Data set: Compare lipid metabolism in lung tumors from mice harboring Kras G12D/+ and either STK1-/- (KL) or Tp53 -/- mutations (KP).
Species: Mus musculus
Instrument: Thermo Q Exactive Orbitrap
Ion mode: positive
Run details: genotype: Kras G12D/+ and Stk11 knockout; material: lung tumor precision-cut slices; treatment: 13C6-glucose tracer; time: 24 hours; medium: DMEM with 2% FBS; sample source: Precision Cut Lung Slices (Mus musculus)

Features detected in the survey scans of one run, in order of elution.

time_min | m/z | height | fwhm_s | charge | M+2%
13.24 | 620.597 | 2.5e6 | 5 | 1 | -
13.24 | 960.735 | 2.3e6 | 5 | 1 | -
13.24 | 953.827 | 1.6e6 | 24 | - | -
13.24 | 1000.758 | 1.6e6 | 6 | 1 | -
13.24 | 956.856 | 1.6e6 | 19 | 1 | -
13.24 | 715.588 | 1.5e6 | 6 | - | -
13.24 | 673.601 | 1.1e6 | 3 | - | -
13.24 | 614.570 | 1.0e6 | 5 | - | -
13.25 | 628.529 | 7.0e6 | 5 | 1 | -
13.25 | 1098.773 | 1.6e6 | 6 | 1 | -
13.25 | 788.544 | 1.1e6 | 18 | - | -
13.25 | 675.607 | 1.1e6 | 4 | - | -
13.26 | 664.623 | 6.5e6 | 5 | 1 | 17
13.26 | 710.572 | 5.3e6 | 6 | 1 | 27
13.26 | 1136.803 | 2.1e6 | 5 | 1 | -
13.26 | 978.849 | 1.7e6 | 23 | 1 | -
13.27 | 603.572 | 9.6e6 | 5 | 1 | -
13.27 | 713.582 | 6.2e6 | 6 | 1 | -
13.27 | 954.849 | 6.1e6 | 17 | 1 | -
13.27 | 598.540 | 5.2e6 | 6 | 1 | -
13.27 | 827.662 | 4.6e6 | 7 | 1 | 29
13.27 | 666.545 | 2.5e6 | 4 | 1 | -
13.27 | 916.833 | 2.1e6 | 14 | 1 | -
13.27 | 950.817 | 1.5e6 | 22 | - | -
13.27 | 912.837 | 1.5e6 | 7 | - | -
13.27 | 1276.354 | 1.2e6 | 8 | 1 | -
13.27 | 613.520 | 1.1e6 | 5 | - | -
13.27 | 806.645 | 1.0e6 | 3 | - | -
13.27 | 848.616 | 1.2e7 | 5 | 1 | 15
13.27 | 568.535 | 1.1e7 | 4 | 1 | -
13.27 | 622.539 | 3.8e6 | 5 | - | -
13.27 | 893.673 | 3.7e6 | 5 | 1 | 33
13.27 | 882.790 | 3.7e6 | 12 | 1 | 19
13.27 | 566.513 | 3.5e6 | 5 | 1 | -
13.27 | 901.726 | 3.3e6 | 7 | 1 | -
13.27 | 775.668 | 3.1e6 | 5 | 1 | -
13.27 | 846.637 | 2.5e6 | 6 | 1 | -
13.27 | 766.654 | 2.1e6 | 5 | - | -
13.27 | 772.676 | 1.9e6 | 5 | 1 | 56
13.27 | 632.597 | 1.2e6 | 5 | - | -
